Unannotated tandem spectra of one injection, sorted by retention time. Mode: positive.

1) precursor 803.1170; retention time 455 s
[184.0735, 78]
[264.2682, 3]
[282.2790, 5]
[300.2905, 5]
[604.6010, 6]
[622.6129, 51]
[623.6157, 22]
[640.6239, 100]
[641.6274, 56]
[785.6522, 6]
[801.0974, 4]

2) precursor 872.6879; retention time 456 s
[184.0730, 11]
[814.6319, 100]
[872.6774, 32]

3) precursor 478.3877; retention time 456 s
[88.1148, 100]
[478.3853, 70]

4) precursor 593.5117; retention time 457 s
[109.1083, 3]
[262.2485, 10]
[262.2614, 5]
[263.2574, 16]
[264.2690, 5]
[265.2717, 7]
[265.2837, 5]
[313.2706, 32]
[337.2780, 26]
[339.2901, 4]
[563.5376, 4]
[575.5016, 100]
[575.5502, 25]
[575.5849, 7]

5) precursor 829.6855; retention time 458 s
[184.0733, 17]
[631.6119, 2]
[648.6283, 4]
[649.6285, 17]
[666.6378, 6]
[667.6405, 37]
[770.4875, 1]
[811.6703, 1]
[829.6802, 100]

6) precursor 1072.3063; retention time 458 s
[221.0842, 1]
[266.9987, 2]
[281.0499, 6]
[297.0816, 1]
[341.0182, 6]
[355.0696, 21]
[371.1011, 19]
[429.0881, 15]
[445.1201, 14]
[503.1078, 7]
[519.1381, 2]
[577.1210, 2]
[1037.2657, 15]
[1072.3063, 100]

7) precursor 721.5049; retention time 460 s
[59.0640, 5]
[184.0733, 28]
[185.0781, 4]
[579.5341, 1]
[580.5395, 17]
[721.5029, 100]

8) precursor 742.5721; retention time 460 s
[184.0742, 6]
[287.2426, 1]
[337.2719, 10]
[341.3086, 2]
[351.2938, 1]
[406.3040, 5]
[601.5184, 25]
[627.5313, 9]
[683.4932, 2]
[707.5320, 1]
[724.5576, 1]
[725.5189, 2]
[740.2042, 1]
[742.5696, 100]

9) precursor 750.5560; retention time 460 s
[88.1136, 7]
[184.0738, 12]
[185.0753, 3]
[186.0772, 1]
[359.2579, 2]
[361.2787, 1]
[364.2616, 2]
[387.2901, 4]
[387.3200, 1]
[390.2733, 1]
[392.2957, 1]
[609.5266, 2]
[609.5476, 1]
[750.5573, 100]

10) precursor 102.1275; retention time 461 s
[60.0485, 64]
[60.0845, 30]
[102.1299, 100]

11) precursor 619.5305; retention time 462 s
[271.2443, 2]
[286.2284, 3]
[289.2503, 5]
[313.2745, 17]
[337.2692, 6]
[339.2799, 2]
[363.2923, 16]
[527.4791, 3]
[545.4967, 2]
[584.5104, 6]
[601.5150, 56]
[601.5908, 2]
[602.5236, 12]
[619.5242, 100]

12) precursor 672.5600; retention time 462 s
[253.2460, 7]
[265.2771, 6]
[293.2214, 9]
[311.2325, 18]
[327.2915, 84]
[385.2683, 8]
[385.2910, 7]
[634.5844, 9]
[637.5140, 30]
[637.5339, 13]
[654.6187, 33]
[654.6426, 22]
[655.5268, 25]
[672.5540, 100]

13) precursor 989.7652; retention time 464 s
[262.2519, 6]
[612.6030, 8]
[630.6176, 39]
[648.6290, 10]
[792.6710, 18]
[810.6841, 10]
[954.7218, 49]
[972.7302, 100]

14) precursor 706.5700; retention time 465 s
[71.0913, 3]
[184.0724, 14]
[314.2766, 4]
[565.5504, 97]
[565.6146, 4]
[706.5649, 100]

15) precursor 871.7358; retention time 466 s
[184.0728, 18]
[813.6813, 100]
[871.7351, 15]

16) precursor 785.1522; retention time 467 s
[184.0747, 100]
[264.2696, 30]
[586.5856, 12]
[587.5964, 6]
[588.5788, 12]
[604.6068, 37]
[605.6039, 12]
[605.6236, 18]
[622.6223, 13]
[734.5627, 10]
[766.6184, 12]
[766.6541, 71]
[767.6285, 9]
[767.6596, 62]

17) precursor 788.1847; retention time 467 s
[125.0003, 5]
[184.0737, 100]
[185.0764, 12]
[769.6601, 5]
[770.6619, 5]

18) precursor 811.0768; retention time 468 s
[184.0731, 75]
[264.2661, 18]
[626.5689, 14]
[627.5880, 70]
[628.5648, 8]
[630.6111, 19]
[669.5836, 22]
[670.5776, 15]
[750.5823, 12]
[751.5760, 100]
[752.5791, 23]
[792.6442, 17]
[792.6765, 30]
[793.6704, 15]

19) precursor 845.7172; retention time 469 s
[184.0734, 22]
[787.6663, 100]
[845.7094, 37]

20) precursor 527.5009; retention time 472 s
[285.2319, 14]
[285.2434, 37]
[285.2594, 23]
[313.2718, 29]
[509.4980, 100]

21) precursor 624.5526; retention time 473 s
[264.2674, 9]
[313.2781, 5]
[327.2869, 20]
[337.2718, 15]
[339.2871, 5]
[588.5709, 10]
[589.5158, 100]
[606.5808, 21]
[606.6099, 4]
[624.5601, 22]

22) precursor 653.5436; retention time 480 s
[59.0640, 3]
[147.1191, 2]
[185.1329, 1]
[269.2172, 2]
[293.2275, 2]
[295.2365, 1]
[311.2388, 10]
[325.3195, 1]
[329.2408, 3]
[355.3164, 2]
[385.2680, 5]
[387.2912, 1]
[635.5323, 14]
[653.5513, 100]

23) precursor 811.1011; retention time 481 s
[184.0742, 36]
[262.2539, 33]
[280.2678, 4]
[612.6097, 14]
[627.5923, 4]
[630.6167, 43]
[631.6260, 14]
[648.6287, 9]
[751.5699, 4]
[752.5883, 7]
[792.6659, 100]
[793.6766, 44]

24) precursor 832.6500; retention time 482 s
[184.0735, 100]
[185.0766, 10]
[612.6060, 15]
[630.6163, 14]
[631.6144, 5]
[651.6480, 6]
[652.6477, 19]
[669.6583, 12]
[670.6608, 47]
[774.6182, 7]
[774.6422, 11]
[803.1214, 8]
[803.6257, 7]
[814.6873, 8]

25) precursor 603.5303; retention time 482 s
[203.1781, 1]
[250.2507, 1]
[251.2537, 1]
[262.2534, 12]
[263.2568, 10]
[265.2493, 1]
[269.2286, 2]
[280.2597, 2]
[287.2376, 4]
[361.2734, 2]
[363.2885, 1]
[585.5379, 2]
[585.5826, 4]
[603.5344, 100]

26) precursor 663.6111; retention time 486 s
[203.1791, 8]
[204.1830, 5]
[269.2258, 10]
[270.2293, 10]
[287.2370, 20]
[288.2393, 15]
[341.3059, 92]
[342.3089, 100]
[361.2731, 15]
[362.2766, 19]
[495.2654, 5]
[551.3290, 4]
[628.5366, 91]
[646.5458, 87]

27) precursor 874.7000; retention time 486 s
[184.0729, 12]
[689.6469, 6]
[816.6450, 100]

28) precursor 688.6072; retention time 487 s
[109.1018, 4]
[175.1476, 3]
[201.1659, 5]
[215.1794, 6]
[295.2460, 9]
[313.2530, 20]
[331.2617, 4]
[341.3056, 72]
[367.3190, 5]
[387.2889, 46]
[653.5466, 88]
[671.5584, 100]

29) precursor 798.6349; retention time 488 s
[183.0663, 5]
[184.0738, 5]
[250.2532, 3]
[264.2696, 16]
[391.2864, 4]
[600.6042, 10]
[618.6160, 35]
[636.6292, 5]
[780.6701, 82]
[781.6062, 5]
[798.6415, 100]

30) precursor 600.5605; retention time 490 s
[299.2572, 6]
[313.2752, 17]
[327.2896, 15]
[341.3051, 4]
[415.2514, 8]
[565.5199, 100]
[583.5435, 4]
[600.5566, 18]

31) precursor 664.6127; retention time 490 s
[264.2693, 3]
[289.2527, 6]
[313.2731, 5]
[337.2744, 13]
[339.2892, 6]
[341.3052, 29]
[363.2897, 21]
[365.3067, 7]
[367.3202, 15]
[391.3188, 4]
[629.5494, 100]
[646.6108, 10]
[647.5568, 30]

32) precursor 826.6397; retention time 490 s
[184.0739, 4]
[197.0809, 9]
[237.1111, 1]
[613.5332, 1]
[643.6064, 1]
[685.6088, 13]
[766.5966, 1]
[767.6028, 5]
[768.5739, 1]
[791.5902, 3]
[797.1157, 1]
[809.6068, 12]
[813.6778, 1]
[826.6447, 100]

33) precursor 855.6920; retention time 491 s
[184.0736, 1]
[672.6226, 11]
[796.6147, 19]
[855.6882, 100]

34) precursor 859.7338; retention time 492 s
[184.0730, 18]
[801.6802, 100]
[859.7300, 24]

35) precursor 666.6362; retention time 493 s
[264.2682, 3]
[282.2797, 5]
[300.2883, 3]
[341.3050, 5]
[342.3100, 10]
[343.3133, 6]
[363.2910, 4]
[364.2946, 10]
[365.2982, 7]
[630.6127, 6]
[631.5512, 22]
[648.6259, 51]
[649.5684, 15]
[666.6354, 100]

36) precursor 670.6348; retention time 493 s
[264.2690, 5]
[265.2578, 2]
[282.2807, 7]
[300.2914, 3]
[385.2757, 5]
[634.6157, 9]
[652.6202, 63]
[670.6306, 100]

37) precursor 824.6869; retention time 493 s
[184.0738, 10]
[640.5967, 8]
[641.6011, 58]
[644.6347, 5]
[683.5978, 21]
[764.5952, 8]
[765.5952, 100]
[766.5753, 3]
[806.6855, 11]
[813.6823, 4]

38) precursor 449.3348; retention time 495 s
[59.0640, 74]
[149.1391, 11]
[237.0103, 5]
[410.3326, 65]
[419.3383, 69]
[420.3275, 13]
[428.3458, 45]
[428.8136, 25]
[449.3362, 100]

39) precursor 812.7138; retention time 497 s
[184.0739, 4]
[264.2686, 22]
[614.6230, 13]
[632.6328, 46]
[650.6385, 7]
[794.6851, 100]

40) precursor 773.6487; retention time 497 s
[184.0750, 7]
[264.2693, 4]
[392.3887, 5]
[614.6228, 28]
[632.6324, 94]
[712.6023, 5]
[755.6457, 14]
[773.6484, 100]

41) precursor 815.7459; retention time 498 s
[86.0980, 4]
[125.0001, 12]
[184.0729, 100]
[184.8589, 9]
[184.9657, 5]
[185.0651, 8]
[185.1682, 7]
[797.6862, 37]
[813.0959, 16]

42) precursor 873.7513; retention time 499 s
[184.0737, 17]
[815.6987, 100]
[873.7487, 14]

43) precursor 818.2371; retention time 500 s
[124.9998, 3]
[184.0738, 100]
[185.0768, 31]
[186.0782, 16]
[799.6942, 4]

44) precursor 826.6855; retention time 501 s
[184.0733, 23]
[197.0809, 5]
[654.6148, 14]
[778.6082, 29]
[779.6125, 6]
[809.6053, 8]
[815.6960, 100]
[816.7014, 25]

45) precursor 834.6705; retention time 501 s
[184.0735, 12]
[185.0762, 1]
[392.3879, 1]
[614.6229, 3]
[615.6247, 1]
[632.6342, 4]
[633.6361, 1]
[794.5712, 1]
[805.1347, 3]
[805.6373, 1]
[834.6808, 100]

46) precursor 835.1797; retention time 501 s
[184.0739, 6]
[392.3883, 2]
[519.3611, 1]
[614.6253, 5]
[615.6224, 3]
[632.6328, 6]
[633.6388, 4]
[652.5972, 1]
[776.5924, 3]
[794.5850, 1]
[795.5668, 1]
[805.6367, 6]
[806.1345, 2]
[835.1738, 100]

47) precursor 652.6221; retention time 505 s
[252.2688, 7]
[264.2685, 34]
[282.2793, 3]
[604.5995, 10]
[616.6040, 31]
[617.5479, 5]
[634.6105, 100]
[652.6232, 26]

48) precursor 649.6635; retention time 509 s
[262.2536, 22]
[263.2566, 17]
[264.2689, 13]
[265.2720, 10]
[280.2633, 3]
[601.6081, 3]
[613.6102, 15]
[631.6201, 100]

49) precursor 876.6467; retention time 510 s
[184.0744, 25]
[735.6234, 100]
[817.7080, 10]
[818.6078, 7]
[818.7072, 58]
[837.6632, 4]

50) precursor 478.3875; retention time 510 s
[88.1139, 100]
[162.9460, 4]
[427.3206, 3]
[427.8288, 28]

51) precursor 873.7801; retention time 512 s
[184.0735, 17]
[815.6985, 100]

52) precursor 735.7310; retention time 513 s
[88.1138, 49]
[184.0735, 44]
[185.0767, 7]
[262.2534, 7]
[612.6066, 3]
[630.6158, 38]
[648.6280, 14]
[733.2238, 2]
[735.7327, 100]

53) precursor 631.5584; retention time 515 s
[250.2547, 8]
[251.2560, 5]
[262.2537, 100]
[263.2574, 78]
[280.2653, 14]
[281.2675, 10]
[369.3954, 4]
[601.6099, 9]
[613.6082, 37]
[629.6130, 4]
[631.5542, 7]

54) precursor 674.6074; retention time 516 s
[159.1150, 4]
[173.1383, 4]
[262.2533, 14]
[280.2660, 3]
[295.2403, 6]
[313.2552, 16]
[387.2903, 35]
[389.3041, 7]
[545.3090, 3]
[638.6211, 4]
[639.5670, 42]
[656.6340, 49]
[657.5812, 100]
[674.6160, 75]

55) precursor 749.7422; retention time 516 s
[102.1292, 36]
[184.0734, 39]
[185.0759, 8]
[262.2507, 15]
[263.2549, 14]
[385.2681, 7]
[386.2773, 12]
[614.6136, 11]
[630.6221, 42]
[631.6294, 17]
[632.6237, 87]
[648.6355, 15]
[650.6411, 30]
[749.7423, 100]

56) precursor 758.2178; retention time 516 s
[147.0651, 2]
[184.0734, 33]
[207.0311, 1]
[221.0820, 3]
[265.0178, 2]
[281.0507, 13]
[326.9669, 2]
[341.0154, 8]
[355.0684, 5]
[415.0410, 5]
[429.0870, 9]
[503.1055, 10]
[756.1597, 1]
[758.2148, 100]

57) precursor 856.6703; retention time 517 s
[184.0736, 12]
[646.6455, 1]
[658.6497, 2]
[673.5190, 1]
[673.6579, 1]
[676.6605, 2]
[761.5007, 2]
[773.5426, 1]
[791.5530, 2]
[796.6182, 1]
[797.5187, 2]
[797.6072, 3]
[838.7112, 6]
[856.6777, 100]

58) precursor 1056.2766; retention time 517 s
[223.0603, 1]
[266.9971, 2]
[281.0496, 4]
[297.0832, 1]
[341.0184, 5]
[355.0703, 15]
[371.1002, 18]
[429.0879, 9]
[445.1223, 12]
[503.1115, 1]
[519.1374, 3]
[649.5139, 1]
[1052.9442, 1]
[1056.2722, 100]

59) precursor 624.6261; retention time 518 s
[263.2362, 2]
[266.2850, 3]
[284.2934, 6]
[302.3065, 2]
[337.2744, 13]
[339.2898, 3]
[340.3575, 4]
[365.3043, 9]
[367.3222, 2]
[588.6022, 3]
[589.5524, 59]
[606.6149, 62]
[607.5663, 15]
[624.6241, 100]

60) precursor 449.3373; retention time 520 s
[59.0632, 55]
[350.3341, 2]
[419.3408, 6]
[428.8394, 5]
[449.3370, 100]

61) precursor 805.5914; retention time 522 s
[143.1530, 6]
[184.0734, 100]
[185.0767, 5]
[413.2667, 6]
[414.2716, 10]
[415.2707, 8]
[620.5647, 4]
[622.4857, 5]
[622.5057, 6]
[664.6244, 3]
[746.4708, 10]
[747.6027, 14]
[788.6141, 5]

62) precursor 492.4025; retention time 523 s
[60.0842, 3]
[102.1292, 100]
[307.1114, 4]
[325.2217, 7]
[363.1736, 16]
[419.2275, 4]
[419.2418, 7]
[475.2855, 6]
[475.3014, 10]
[492.4018, 44]

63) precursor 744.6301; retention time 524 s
[109.1022, 4]
[135.1167, 4]
[149.1326, 6]
[177.1650, 5]
[184.0732, 6]
[197.0811, 100]
[231.1004, 5]
[237.1125, 10]
[263.1278, 5]
[603.5345, 9]
[645.4838, 5]
[695.5392, 5]
[709.5555, 13]
[727.5632, 79]

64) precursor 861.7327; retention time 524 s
[184.0726, 20]
[185.0793, 1]
[197.0789, 1]
[385.2687, 1]
[477.3862, 1]
[720.6515, 1]
[760.5934, 3]
[803.6765, 1]
[803.7025, 1]
[826.6909, 1]
[843.7162, 1]
[858.9858, 1]
[861.7342, 100]

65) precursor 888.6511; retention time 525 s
[184.0718, 25]
[215.0386, 7]
[259.0598, 4]
[339.1276, 4]
[787.6074, 5]
[795.6237, 3]
[801.6782, 14]
[815.7084, 5]
[829.6976, 10]
[830.5607, 14]
[830.7169, 100]
[853.6648, 8]
[871.6190, 59]
[885.8771, 4]

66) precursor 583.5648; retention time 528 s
[313.2730, 72]
[341.3075, 7]
[565.5532, 100]
[583.5655, 30]

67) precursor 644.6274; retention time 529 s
[262.2528, 25]
[313.2731, 5]
[314.2755, 11]
[315.2822, 6]
[341.3047, 4]
[342.3089, 5]
[343.3071, 4]
[369.3397, 4]
[370.3386, 11]
[371.3427, 9]
[609.5710, 77]
[626.6221, 5]
[627.5789, 6]
[644.6255, 100]

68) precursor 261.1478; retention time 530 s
[98.9762, 100]
[99.0023, 7]
[99.9797, 33]
[140.0038, 27]
[141.0045, 14]
[158.9978, 17]
[159.0106, 21]
[159.0302, 8]
[160.0033, 15]
[160.0437, 25]
[201.0594, 5]
[213.1168, 5]

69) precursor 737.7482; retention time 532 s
[88.1137, 37]
[264.2689, 6]
[614.6163, 3]
[632.6319, 29]
[650.6426, 10]
[737.7454, 100]

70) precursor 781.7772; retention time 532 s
[86.0969, 3]
[132.1381, 100]
[184.0732, 15]
[185.0768, 4]
[522.4697, 4]
[598.5007, 3]
[682.6584, 4]
[722.4863, 5]
[781.7720, 53]

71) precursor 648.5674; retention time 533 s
[131.0882, 4]
[187.1472, 5]
[250.2458, 5]
[262.2519, 28]
[264.2644, 12]
[280.2594, 9]
[282.2727, 7]
[319.2692, 3]
[545.4850, 3]
[612.6107, 13]
[613.5861, 7]
[630.6094, 100]
[632.6309, 7]
[648.5664, 5]

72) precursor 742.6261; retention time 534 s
[184.0757, 6]
[227.1831, 4]
[269.2288, 3]
[293.2271, 7]
[311.2371, 6]
[385.2761, 11]
[397.3669, 84]
[599.4935, 9]
[601.5157, 34]
[627.5366, 23]
[707.5948, 20]
[725.5086, 6]
[725.6060, 23]
[742.6335, 100]

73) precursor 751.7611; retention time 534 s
[102.1298, 37]
[264.2686, 18]
[265.2733, 11]
[614.6228, 4]
[615.6215, 4]
[616.6236, 10]
[632.6313, 24]
[633.6349, 23]
[634.6393, 83]
[650.6417, 10]
[651.6432, 6]
[652.6533, 21]
[734.6670, 9]
[751.7571, 100]

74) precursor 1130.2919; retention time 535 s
[223.0609, 1]
[266.9970, 1]
[281.0501, 3]
[297.0837, 1]
[341.0161, 5]
[355.0690, 13]
[371.0998, 17]
[415.0399, 1]
[429.0882, 8]
[445.1190, 12]
[503.1057, 2]
[519.1348, 3]
[593.1513, 1]
[1130.2910, 100]

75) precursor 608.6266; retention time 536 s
[184.0730, 1]
[240.2649, 2]
[268.3004, 20]
[286.3097, 3]
[337.3479, 1]
[340.3598, 6]
[368.3891, 2]
[590.6249, 27]
[591.5748, 3]
[591.6013, 2]
[608.6331, 100]

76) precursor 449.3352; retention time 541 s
[59.0631, 83]
[366.2280, 4]
[449.3391, 100]

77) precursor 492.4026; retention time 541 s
[102.1285, 100]
[149.0219, 4]
[307.1080, 10]
[363.1673, 20]
[383.0291, 3]
[391.2825, 9]
[409.2234, 3]
[411.1000, 3]
[419.2335, 17]
[475.2893, 13]
[492.4049, 63]

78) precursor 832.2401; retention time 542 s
[184.0733, 14]
[185.0770, 1]
[221.0840, 6]
[266.9974, 1]
[281.0510, 8]
[341.0182, 4]
[355.0722, 25]
[400.9834, 1]
[415.0299, 4]
[429.0873, 4]
[503.1013, 3]
[575.5089, 2]
[577.1268, 1]
[832.2372, 100]

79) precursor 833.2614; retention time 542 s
[184.0740, 94]
[221.0871, 24]
[281.0500, 31]
[282.0535, 17]
[341.0220, 17]
[355.0716, 100]
[356.0714, 81]
[416.0379, 14]
[429.0858, 17]
[430.0869, 19]
[504.1054, 16]
[575.5201, 11]
[599.4968, 16]
[816.2011, 12]

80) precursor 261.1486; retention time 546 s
[98.9769, 100]
[99.9808, 32]
[139.9963, 12]
[140.0050, 27]
[140.9993, 16]
[141.0421, 46]
[158.9866, 13]
[159.0325, 47]
[159.0552, 9]
[160.0013, 17]
[160.0339, 26]
[160.0461, 26]
[200.0645, 38]
[201.0638, 22]

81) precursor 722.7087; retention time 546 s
[59.0633, 11]
[184.0736, 5]
[339.2887, 4]
[421.3388, 5]
[423.3490, 7]
[425.3678, 8]
[449.3677, 4]
[451.3761, 5]
[465.3932, 4]
[479.4167, 5]
[581.5516, 4]
[603.5347, 9]
[687.6264, 13]
[722.7092, 100]

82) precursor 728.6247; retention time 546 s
[198.0836, 8]
[294.3175, 7]
[337.2769, 27]
[383.3509, 100]
[392.2974, 18]
[441.3131, 8]
[469.3395, 19]
[587.5453, 9]
[609.5298, 39]
[677.4313, 8]
[693.4517, 6]
[711.5819, 14]
[711.6155, 10]
[711.6465, 6]

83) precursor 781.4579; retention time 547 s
[182.0800, 1]
[184.0721, 4]
[389.4111, 2]
[407.4324, 3]
[475.3307, 1]
[598.4794, 1]
[699.5326, 1]
[722.4777, 1]
[746.6158, 1]
[763.5865, 1]
[764.4421, 1]
[764.5981, 1]
[779.0857, 1]
[781.4549, 100]

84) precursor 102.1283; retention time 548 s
[58.0686, 6]
[60.0482, 32]
[60.0851, 46]
[72.0834, 2]
[74.0997, 5]
[102.1302, 100]

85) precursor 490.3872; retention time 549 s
[55.0581, 3]
[83.0875, 7]
[100.1140, 55]
[149.0244, 4]
[362.2529, 13]
[362.7571, 2]
[490.3832, 100]

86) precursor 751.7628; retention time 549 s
[59.0634, 30]
[88.1129, 100]
[89.1163, 17]
[184.0813, 9]
[360.2667, 9]
[362.2764, 42]
[387.2863, 18]
[534.4604, 11]
[552.5065, 29]
[610.5166, 30]
[627.5074, 15]
[646.6277, 17]
[716.6053, 16]

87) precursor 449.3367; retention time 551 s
[59.0644, 62]
[366.2207, 6]
[449.3430, 100]

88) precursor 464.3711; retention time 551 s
[74.0989, 57]
[171.1394, 3]
[223.0617, 12]
[341.0132, 7]
[343.0178, 26]
[381.2118, 4]
[429.3173, 12]
[431.0924, 29]
[447.1149, 21]
[464.3667, 100]

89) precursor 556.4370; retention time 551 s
[89.0623, 6]
[133.0849, 4]
[177.1112, 10]
[221.1402, 7]
[371.2177, 13]
[371.2344, 26]
[371.2632, 1]
[539.4132, 13]
[556.4424, 100]

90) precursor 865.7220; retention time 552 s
[184.0694, 4]
[550.4854, 2]
[552.5034, 3]
[574.5176, 2]
[575.5054, 2]
[576.5107, 2]
[682.6539, 8]
[734.5855, 2]
[806.5812, 3]
[806.6401, 9]
[806.6833, 2]
[807.5667, 25]
[830.7300, 12]
[865.7094, 100]

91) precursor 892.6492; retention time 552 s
[197.0804, 6]
[796.6312, 89]
[813.6691, 3]
[833.6216, 3]
[834.6104, 9]
[892.6616, 100]

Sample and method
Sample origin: Mus musculus
Study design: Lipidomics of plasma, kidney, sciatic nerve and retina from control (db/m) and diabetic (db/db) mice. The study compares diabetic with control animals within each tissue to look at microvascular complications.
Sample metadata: material: kidney; genotype: db/db; enos background: +/+; health: diabetic
Dataset: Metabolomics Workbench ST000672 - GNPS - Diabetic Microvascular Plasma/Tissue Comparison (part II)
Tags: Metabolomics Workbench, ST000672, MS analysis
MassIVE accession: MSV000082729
